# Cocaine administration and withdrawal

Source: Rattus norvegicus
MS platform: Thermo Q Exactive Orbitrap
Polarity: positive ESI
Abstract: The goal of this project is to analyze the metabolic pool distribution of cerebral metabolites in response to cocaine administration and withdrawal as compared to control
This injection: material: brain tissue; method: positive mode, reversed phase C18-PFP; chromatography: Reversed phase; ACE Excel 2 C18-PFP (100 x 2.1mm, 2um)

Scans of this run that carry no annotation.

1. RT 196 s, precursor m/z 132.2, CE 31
86.1 100

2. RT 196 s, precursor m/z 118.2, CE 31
72.1 100

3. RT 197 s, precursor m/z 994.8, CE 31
385.1 7
822.6 8
860.6 6
865.9 5
866.5 100
867.3 12
883.7 5
890.1 10
927.9 48
950.8 11

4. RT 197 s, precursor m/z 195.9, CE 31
163.9 100
177.1 5
178.0 7

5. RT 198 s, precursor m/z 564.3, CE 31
547.2 100

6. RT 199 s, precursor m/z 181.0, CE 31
133.1 58
134.1 100
135.1 27
138.2 16
149.0 54
152.1 9
153.1 4
162.1 13
163.1 28
164.2 12
173.2 5

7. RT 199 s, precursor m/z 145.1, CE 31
85.1 100
86.2 6
103.2 5
127.0 46

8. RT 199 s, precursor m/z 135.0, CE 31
89.1 100
107.0 6

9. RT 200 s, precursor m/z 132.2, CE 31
86.1 100

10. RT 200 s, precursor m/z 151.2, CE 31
123.1 100
124.1 28

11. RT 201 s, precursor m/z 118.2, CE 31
72.1 100

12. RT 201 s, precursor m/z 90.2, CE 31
61.5 14
62.1 16
72.1 100
73.1 9

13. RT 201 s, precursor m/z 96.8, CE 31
55.0 18
63.1 7
67.3 5
69.1 100
79.1 31
79.9 8
88.6 12
97.2 9

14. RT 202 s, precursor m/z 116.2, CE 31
70.1 100
84.1 9

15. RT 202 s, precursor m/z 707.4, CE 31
563.2 5
626.0 8
643.3 5
649.3 20
673.1 12
674.3 4
676.5 32
677.7 10
682.4 100
691.2 8

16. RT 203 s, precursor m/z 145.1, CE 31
85.1 100
86.1 6
103.1 5
127.1 50

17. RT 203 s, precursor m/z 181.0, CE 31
105.1 5
132.2 4
133.2 69
134.1 100
135.1 26
138.2 14
149.0 39
152.1 9
153.1 4
162.1 12
163.1 23
164.1 7

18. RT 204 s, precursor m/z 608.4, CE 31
591.2 100

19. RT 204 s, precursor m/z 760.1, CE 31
270.1 11
330.2 20
333.1 10
387.2 48
583.3 50
584.4 18
594.1 100
594.9 11
648.8 15
649.6 20
658.1 47
686.3 14
696.4 18
701.5 76
702.4 22
742.0 11
742.6 19
751.0 18

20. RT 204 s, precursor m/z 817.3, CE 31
270.2 9
319.2 44
330.3 11
387.2 42
447.2 23
583.3 56
584.3 13
594.1 17
649.1 17
658.0 22
672.4 8
696.4 14
749.8 8
758.6 100
759.4 10
760.1 18
799.3 35
800.2 29

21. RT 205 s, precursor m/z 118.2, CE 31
72.1 100

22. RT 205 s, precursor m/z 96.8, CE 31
54.3 13
55.1 49
69.2 100
79.2 72
97.1 11

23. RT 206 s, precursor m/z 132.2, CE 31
86.1 100

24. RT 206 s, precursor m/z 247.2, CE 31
144.1 100
203.1 18
229.1 8

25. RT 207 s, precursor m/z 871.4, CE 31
445.1 24
513.4 20
518.1 100
519.1 21
595.6 38
645.5 24
665.6 24
685.6 30
708.9 39
783.2 33
784.1 26
820.1 67
821.3 29
824.7 62
838.6 22
846.7 58
847.5 23
850.7 50

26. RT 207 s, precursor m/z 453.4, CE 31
209.2 11
210.3 4
226.2 6
336.2 7
435.4 100
436.4 32

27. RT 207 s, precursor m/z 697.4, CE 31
414.1 5
513.3 7
518.1 12
594.4 5
595.4 9
636.1 5
645.0 15
656.9 4
660.0 100
661.7 6
665.4 17
666.2 14
670.3 6
674.0 5
684.8 4

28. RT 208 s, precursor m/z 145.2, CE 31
85.1 100
86.1 6
103.1 5
127.0 47

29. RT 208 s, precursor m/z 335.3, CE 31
318.2 47
326.6 100

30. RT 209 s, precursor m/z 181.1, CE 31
133.2 55
134.1 100
135.1 35
136.1 4

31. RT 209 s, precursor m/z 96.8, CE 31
67.0 10
68.1 32
69.2 70
79.2 100

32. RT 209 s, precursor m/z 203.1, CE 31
67.2 7
126.4 6
138.9 4
144.3 20
156.0 49
157.1 10
158.1 16
159.2 100
160.1 9
161.1 6
168.0 5
169.6 4
171.1 6
174.1 12
175.1 8
184.1 25
185.1 68
185.9 9

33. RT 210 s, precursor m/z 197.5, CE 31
124.1 100
151.1 5
152.1 10
154.3 5
164.2 6
165.1 16
166.2 15
167.9 10
169.1 4
170.1 7
179.2 19
180.2 29
181.2 62

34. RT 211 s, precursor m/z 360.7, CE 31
163.2 14
215.2 16
218.1 38
275.4 23
276.2 65
299.4 23
301.3 42
303.3 71
312.3 28
313.3 60
314.3 23
316.3 31
327.2 14
331.3 37
341.3 46
342.2 100
343.3 45
345.3 14

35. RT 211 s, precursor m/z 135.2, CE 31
89.1 100
107.1 5
135.0 16

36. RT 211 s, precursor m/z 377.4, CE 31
135.2 22
243.1 35
244.2 24
256.2 61
257.1 54
287.6 16
288.3 30
317.4 15
320.2 14
329.9 13
331.2 41
332.3 16
333.2 34
334.2 21
358.1 65
359.2 44
360.2 100
368.0 13

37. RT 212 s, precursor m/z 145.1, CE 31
85.1 100
86.1 6
103.1 5
127.1 50

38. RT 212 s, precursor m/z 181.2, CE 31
132.2 4
133.2 60
134.1 100
135.1 26

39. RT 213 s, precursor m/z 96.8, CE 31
54.8 30
68.5 29
69.1 82
79.2 100
97.1 7

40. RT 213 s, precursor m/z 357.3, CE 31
340.2 83
340.8 5
348.6 100

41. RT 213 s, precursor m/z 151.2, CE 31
93.2 5
107.1 56
109.1 14
122.2 10
123.1 100
124.2 12
132.1 6
133.1 13

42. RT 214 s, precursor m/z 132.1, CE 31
86.1 100

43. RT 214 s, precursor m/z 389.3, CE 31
312.4 12
313.2 100
314.2 20
324.3 5
325.2 42
326.2 14
343.2 15
344.2 5
370.4 9
371.3 73
372.4 23

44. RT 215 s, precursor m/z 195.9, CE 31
137.1 4
138.2 4
151.0 5
154.0 7
163.4 12
164.0 100
177.1 11
178.1 17
179.1 4

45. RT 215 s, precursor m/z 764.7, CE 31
304.8 16
354.4 12
452.4 23
595.4 14
608.4 100
609.4 32
636.1 12
645.1 34
678.1 24
684.7 18
685.4 46
701.4 17
702.4 12
707.3 20
708.4 38
709.1 44
718.0 51
737.1 21

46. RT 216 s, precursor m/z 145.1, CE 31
85.1 100
86.1 6
103.2 5
127.0 50

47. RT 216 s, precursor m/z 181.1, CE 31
133.2 66
134.1 100
135.1 28
149.0 8
162.0 4

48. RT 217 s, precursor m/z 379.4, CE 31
362.2 60
370.7 100

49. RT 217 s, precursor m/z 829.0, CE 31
647.5 7
703.6 5
708.1 30
712.3 11
713.2 6
753.1 36
781.4 54
798.7 7
803.2 100
811.0 5
812.5 27
813.3 6

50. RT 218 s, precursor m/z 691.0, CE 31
465.9 44
466.7 20
551.1 19
557.2 92
563.2 93
565.7 21
569.6 48
609.1 27
609.7 72
631.8 51
632.4 28
638.5 28
647.6 100
670.5 28
672.6 35
673.5 44
676.0 36
679.0 24

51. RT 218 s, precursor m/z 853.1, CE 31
500.2 10
762.3 4
785.7 78
813.9 6
814.5 4
817.2 6
818.1 6
823.4 100
827.3 13

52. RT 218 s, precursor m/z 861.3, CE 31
647.6 6
744.0 6
748.5 16
752.8 13
789.5 5
793.5 26
817.3 6
821.6 17
822.2 45
834.5 8
839.0 15
839.6 9
840.6 4
841.3 4
843.7 100
844.9 4
847.0 17

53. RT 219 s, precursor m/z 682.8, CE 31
204.2 6
424.3 7
521.4 22
523.5 22
581.7 8
596.4 78
597.5 20
609.2 12
614.9 100
636.5 6
651.8 9
657.6 75
660.9 7
663.6 12
664.4 11
665.2 6
667.0 8
670.0 9

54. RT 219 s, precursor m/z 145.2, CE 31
85.1 100
86.2 6
103.1 5
127.1 42

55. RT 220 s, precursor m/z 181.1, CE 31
133.1 61
134.1 100
135.1 23
149.0 12

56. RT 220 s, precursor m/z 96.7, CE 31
55.1 56
68.1 23
69.1 100
79.0 33

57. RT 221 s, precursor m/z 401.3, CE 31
384.2 100
392.7 98

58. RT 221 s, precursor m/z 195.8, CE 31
154.2 7
163.9 100
177.1 8
178.1 17

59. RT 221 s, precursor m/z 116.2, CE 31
70.1 100
84.1 11

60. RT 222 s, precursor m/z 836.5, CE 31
790.2 100

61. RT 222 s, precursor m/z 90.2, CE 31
61.9 27
72.1 100
73.1 9

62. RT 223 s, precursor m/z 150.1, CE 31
103.3 4
107.2 44
121.1 12
122.1 17
123.1 42
130.2 10
131.1 72
132.1 100
133.1 38
150.2 20

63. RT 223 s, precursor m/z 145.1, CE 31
85.1 100
86.1 7
103.1 5
127.0 53

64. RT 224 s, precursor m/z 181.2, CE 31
132.3 5
133.2 59
134.1 100
135.1 25
149.1 5

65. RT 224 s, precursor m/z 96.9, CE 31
55.2 65
69.2 49
71.4 6
79.1 100

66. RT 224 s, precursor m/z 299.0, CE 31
150.1 100

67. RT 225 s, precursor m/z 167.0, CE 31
107.2 7
109.2 4
120.1 100
121.1 27
123.2 9
125.1 6
134.3 8
135.0 69
138.1 17
139.1 13
148.1 10
149.0 39
150.1 40

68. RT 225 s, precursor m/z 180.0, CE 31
119.1 5
121.0 7
132.0 19
133.1 76
134.1 49
135.1 6
161.1 39
162.2 15
163.1 100

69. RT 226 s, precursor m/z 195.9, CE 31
133.2 4
137.2 4
149.1 6
151.0 5
154.2 8
163.9 100
167.2 4
168.2 4
177.1 15
178.0 20
179.1 33

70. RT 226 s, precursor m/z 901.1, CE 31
592.9 17
649.5 17
691.5 13
700.0 22
726.6 52
727.5 12
735.7 31
783.3 19
792.2 46
849.2 20
859.7 37
860.5 31
863.7 100
866.8 29
867.5 11
870.0 17
882.4 14
886.4 21

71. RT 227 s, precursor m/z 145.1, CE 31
85.1 100
86.1 6
103.1 5
127.1 50

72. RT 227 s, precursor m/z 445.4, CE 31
251.5 7
273.5 6
295.7 8
427.7 5
428.3 100
436.7 54

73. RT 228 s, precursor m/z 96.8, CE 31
55.1 83
67.3 4
68.3 25
69.1 78
79.1 100

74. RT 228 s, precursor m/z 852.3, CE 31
631.6 31
632.3 16
672.4 21
715.4 14
729.7 51
746.6 18
747.5 14
750.1 12
756.1 100
779.8 76
786.1 13
788.9 89
789.6 65
808.6 19
812.4 16
834.3 26
834.9 42
839.6 44
